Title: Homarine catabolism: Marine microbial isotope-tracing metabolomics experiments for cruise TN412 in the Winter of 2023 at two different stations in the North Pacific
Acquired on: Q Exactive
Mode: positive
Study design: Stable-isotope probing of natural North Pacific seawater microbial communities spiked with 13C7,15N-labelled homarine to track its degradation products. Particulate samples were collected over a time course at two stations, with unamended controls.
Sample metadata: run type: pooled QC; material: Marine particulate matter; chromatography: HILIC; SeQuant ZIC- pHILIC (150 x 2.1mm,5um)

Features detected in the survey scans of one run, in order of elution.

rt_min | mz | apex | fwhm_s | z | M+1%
1.71 | 370.259 | 9.2e4 | 22 | - | -
1.71 | 372.223 | 8.1e4 | 9 | - | -
1.71 | 520.334 | 7.4e4 | 16 | - | -
1.71 | 281.138 | 6.6e4 | 13 | - | -
1.71 | 194.154 | 5.5e4 | 14 | - | -
1.71 | 506.260 | 4.8e4 | 9 | - | -
1.71 | 220.133 | 4.8e4 | 36 | - | -
1.73 | 93.070 | 1.7e5 | 101 | - | -
1.73 | 321.155 | 1.1e5 | 8 | - | -
1.73 | 121.065 | 9.5e4 | 17 | - | -
1.73 | 279.159 | 9.0e4 | 16 | - | -
1.73 | 398.290 | 7.9e4 | 19 | - | -
1.73 | 216.196 | 6.5e4 | 13 | - | -
1.73 | 133.086 | 6.1e4 | 12 | - | -
1.73 | 330.228 | 6.1e4 | 13 | - | -
1.73 | 274.201 | 5.6e4 | 10 | - | -
1.73 | 109.102 | 5.4e4 | 41 | - | -
1.73 | 149.117 | 5.3e4 | 17 | - | -
1.74 | 196.170 | 2.1e5 | 15 | 1 | 22
1.74 | 328.197 | 1.6e5 | 10 | - | -
1.74 | 73.066 | 8.7e4 | 15 | - | -
1.74 | 112.051 | 6.1e4 | 16 | - | -
1.74 | 112.421 | 5.6e4 | 26 | - | -
1.74 | 262.238 | 5.0e4 | 29 | - | -
1.76 | 246.243 | 2.2e5 | 24 | - | -
1.76 | 171.149 | 1.8e5 | 25 | - | -
1.76 | 184.170 | 1.1e5 | 11 | - | -
1.76 | 336.202 | 8.4e4 | 6 | - | -
1.76 | 267.123 | 5.0e4 | 7 | - | -
1.77 | 99.092 | 2.5e5 | 6 | - | -
1.77 | 432.281 | 2.0e5 | 13 | - | -
1.77 | 312.181 | 9.8e4 | 12 | - | -
1.77 | 238.202 | 9.0e4 | 7 | - | -
1.77 | 261.149 | 5.0e4 | 6 | - | -
1.79 | 193.144 | 1.4e5 | 8 | - | -
1.79 | 308.171 | 9.7e4 | 8 | - | -
1.79 | 422.239 | 9.4e4 | 11 | - | -
1.79 | 215.126 | 7.3e4 | 8 | - | -
1.79 | 435.182 | 5.0e4 | 32 | - | -
1.80 | 388.255 | 2.8e5 | 15 | 1 | 26
1.80 | 156.138 | 1.2e5 | 11 | - | -
1.82 | 135.102 | 1.2e5 | 6 | - | -
1.82 | 314.196 | 9.9e4 | 15 | - | -
1.82 | 532.297 | 5.8e4 | 12 | - | -
1.82 | 169.123 | 5.6e4 | 7 | - | -
1.82 | 212.074 | 5.6e4 | 6 | - | -
1.82 | 272.186 | 5.2e4 | 25 | - | -
1.82 | 122.097 | 5.1e4 | 22 | - | -
1.82 | 147.959 | 5.0e4 | 41 | - | -
1.82 | 482.260 | 5.0e4 | 11 | - | -
1.82 | 291.121 | 5.0e4 | 11 | - | -
1.83 | 103.087 | 2.1e5 | 4 | - | -
1.83 | 289.126 | 1.4e5 | 9 | - | -
1.83 | 119.082 | 1.1e5 | 7 | - | -
1.83 | 327.201 | 7.4e4 | 15 | - | -
1.83 | 100.087 | 4.9e4 | 12 | - | -
1.85 | 245.186 | 1.5e5 | 10 | - | -
1.85 | 117.055 | 1.3e5 | 8 | - | -
1.85 | 171.138 | 1.1e5 | 13 | - | -
1.85 | 68.050 | 5.3e4 | 21 | - | -
1.86 | 344.228 | 4.1e5 | 12 | 1 | 18
1.86 | 218.212 | 4.1e5 | 17 | 1 | 15
1.86 | 96.089 | 4.1e5 | 57 | - | -
1.86 | 312.202 | 2.5e5 | 8 | - | -
1.86 | 473.198 | 1.1e5 | 35 | - | -
1.86 | 279.171 | 9.8e4 | 12 | - | -
1.86 | 276.181 | 5.0e4 | 11 | - | -
1.88 | 328.233 | 8.5e4 | 7 | - | -
1.88 | 267.168 | 4.8e4 | 9 | - | -
1.89 | 129.103 | 3.8e5 | 6 | - | -
1.89 | 95.061 | 3.6e5 | 23 | - | -
1.89 | 163.098 | 3.5e5 | 5 | - | -
1.89 | 179.093 | 3.4e5 | 5 | - | -
1.89 | 84.056 | 3.3e5 | 4 | - | -
1.89 | 139.098 | 3.1e5 | 4 | - | -
1.89 | 165.114 | 3.0e5 | 4 | - | -
1.89 | 166.098 | 2.6e5 | 4 | - | -
1.89 | 113.071 | 2.5e5 | 4 | - | -
1.89 | 126.066 | 2.5e5 | 5 | - | -
1.89 | 126.103 | 2.2e5 | 5 | - | -
1.89 | 117.066 | 2.1e5 | 4 | - | -
1.89 | 127.087 | 2.0e5 | 4 | - | -
1.89 | 138.066 | 1.9e5 | 4 | - | -
1.89 | 138.103 | 1.9e5 | 6 | - | -
1.89 | 190.108 | 1.9e5 | 5 | - | -
1.89 | 108.056 | 1.7e5 | 6 | - | -
1.89 | 128.082 | 1.7e5 | 5 | - | -
1.89 | 109.076 | 1.7e5 | 4 | - | -
1.89 | 195.123 | 1.5e5 | 9 | - | -
1.89 | 111.056 | 1.2e5 | 7 | - | -
1.89 | 89.072 | 1.2e5 | 4 | - | -
1.89 | 100.051 | 1.1e5 | 8 | - | -
1.89 | 102.067 | 1.1e5 | 4 | - | -
1.89 | 232.120 | 1.0e5 | 5 | - | -
1.89 | 114.066 | 9.3e4 | 5 | - | -
1.89 | 96.056 | 7.9e4 | 7 | - | -
1.89 | 230.140 | 7.2e4 | 15 | - | -
1.89 | 69.045 | 7.1e4 | 9 | - | -
1.89 | 144.077 | 6.3e4 | 8 | - | -
1.89 | 71.061 | 6.1e4 | 7 | - | -
1.89 | 215.077 | 5.8e4 | 91 | - | -
1.89 | 215.176 | 5.4e4 | 9 | - | -
1.89 | 107.061 | 4.9e4 | 16 | - | -
1.91 | 343.296 | 5.3e4 | 18 | - | -
1.92 | 289.249 | 3.6e5 | 9 | 1 | 19
1.92 | 283.175 | 2.5e5 | 8 | - | -
1.92 | 266.173 | 8.4e4 | 10 | - | -
1.92 | 112.422 | 6.0e4 | 7 | - | -
1.94 | 244.191 | 4.2e5 | 9 | 1 | 18
1.94 | 93.041 | 7.0e4 | 31 | - | -
1.94 | 271.238 | 6.0e4 | 14 | - | -
1.95 | 114.119 | 1.7e5 | 90 | - | -
1.95 | 252.991 | 7.9e4 | 5 | - | -
1.95 | 304.248 | 6.9e4 | 24 | - | -
1.95 | 292.983 | 6.8e4 | 4 | - | -
1.95 | 209.139 | 5.0e4 | 9 | - | -
1.97 | 376.197 | 6.4e4 | 11 | - | -
1.97 | 400.916 | 6.0e4 | 19 | - | -
1.97 | 297.041 | 4.9e4 | 11 | - | -
1.98 | 167.107 | 5.8e4 | 10 | - | -
2.00 | 180.102 | 1.1e5 | 10 | - | -
2.00 | 334.186 | 5.4e4 | 6 | - | -
2.01 | 256.176 | 3.4e5 | 7 | 1 | 9
2.01 | 284.207 | 1.2e5 | 12 | - | -
2.01 | 261.131 | 7.6e4 | 8 | - | -
2.03 | 246.207 | 2.2e5 | 15 | - | -
2.05 | 231.171 | 1.0e5 | 15 | - | -
2.05 | 263.143 | 5.6e4 | 15 | - | -
2.06 | 135.102 | 2.3e5 | 5 | - | -
2.06 | 453.344 | 2.1e5 | 22 | 1 | 34
2.06 | 117.091 | 8.7e4 | 6 | - | -
2.06 | 179.066 | 6.3e4 | 5 | - | -
2.08 | 157.084 | 4.2e5 | 6 | - | -
2.08 | 152.128 | 1.8e5 | 6 | - | -
2.08 | 128.107 | 7.6e4 | 111 | - | -
2.08 | 117.103 | 6.2e4 | 11 | - | -
2.09 | 216.160 | 4.9e4 | 8 | - | -
2.11 | 266.160 | 2.0e5 | 8 | - | -
2.11 | 340.259 | 1.2e5 | 15 | - | -
2.11 | 112.051 | 5.4e4 | 5 | - | -
2.11 | 391.209 | 4.9e4 | 10 | - | -
2.11 | 128.082 | 4.9e4 | 12 | - | -
2.12 | 177.112 | 4.1e5 | 7 | 1 | 8
2.12 | 151.097 | 1.9e5 | 6 | - | -
2.12 | 174.113 | 1.1e5 | 6 | - | -
2.12 | 107.071 | 7.6e4 | 8 | - | -
2.12 | 176.128 | 7.1e4 | 8 | - | -
2.12 | 230.175 | 6.4e4 | 8 | - | -
2.12 | 275.233 | 5.3e4 | 10 | - | -
2.14 | 89.060 | 3.7e5 | 7 | - | -
2.14 | 130.087 | 2.0e5 | 8 | - | -
2.14 | 124.076 | 6.8e4 | 17 | - | -
2.14 | 310.186 | 5.7e4 | 15 | - | -
2.15 | 179.093 | 5.5e4 | 11 | - | -
2.15 | 246.170 | 5.0e4 | 5 | - | -
2.17 | 138.092 | 1.7e5 | 9 | - | -
2.18 | 112.051 | 5.0e4 | 6 | - | -
2.21 | 307.116 | 1.7e5 | 10 | - | -
2.21 | 352.197 | 1.1e5 | 9 | - | -
2.21 | 129.103 | 5.7e4 | 6 | - | -
2.21 | 181.026 | 4.8e4 | 4 | - | -
2.23 | 119.082 | 8.1e4 | 6 | - | -
2.23 | 285.133 | 6.5e4 | 15 | - | -
2.23 | 351.217 | 5.4e4 | 12 | - | -
2.23 | 306.264 | 5.1e4 | 13 | - | -
2.24 | 233.150 | 3.1e5 | 7 | - | -
2.24 | 356.192 | 2.7e5 | 6 | - | -
2.24 | 330.191 | 1.7e5 | 9 | - | -
2.24 | 228.171 | 6.8e4 | 6 | - | -
2.26 | 116.017 | 4.8e4 | 4 | - | -
2.27 | 110.061 | 3.0e5 | 5 | - | -
2.27 | 396.275 | 1.0e5 | 10 | - | -
2.27 | 198.149 | 1.0e5 | 5 | - | -
2.27 | 211.097 | 7.5e4 | 5 | - | -
2.27 | 269.100 | 7.2e4 | 5 | - | -
2.27 | 217.155 | 6.6e4 | 6 | - | -
2.29 | 196.155 | 4.0e5 | 4 | - | -
2.29 | 292.176 | 3.6e5 | 5 | - | -
2.29 | 89.060 | 2.8e5 | 4 | - | -
2.29 | 312.166 | 1.9e5 | 5 | - | -
2.29 | 229.107 | 1.8e5 | 5 | - | -
2.29 | 237.124 | 1.3e5 | 5 | - | -
2.29 | 433.259 | 1.1e5 | 5 | - | -
2.29 | 478.317 | 9.8e4 | 5 | - | -
2.29 | 275.113 | 9.3e4 | 4 | - | -
2.29 | 342.176 | 9.2e4 | 4 | - | -
2.29 | 295.165 | 8.9e4 | 5 | - | -
2.29 | 229.155 | 7.0e4 | 5 | - | -
2.29 | 144.102 | 6.9e4 | 6 | - | -
2.29 | 120.081 | 6.8e4 | 8 | - | -
2.29 | 232.155 | 6.5e4 | 4 | - | -
2.29 | 116.071 | 6.3e4 | 18 | - | -
2.29 | 410.202 | 6.1e4 | 4 | - | -
2.29 | 304.176 | 5.8e4 | 7 | - | -
2.29 | 222.124 | 5.3e4 | 5 | - | -
2.29 | 264.144 | 5.1e4 | 4 | - | -
2.29 | 216.160 | 5.1e4 | 5 | - | -
2.30 | 235.118 | 2.3e5 | 4 | - | -
2.30 | 298.150 | 2.1e5 | 4 | - | -
2.30 | 203.139 | 1.5e5 | 6 | - | -
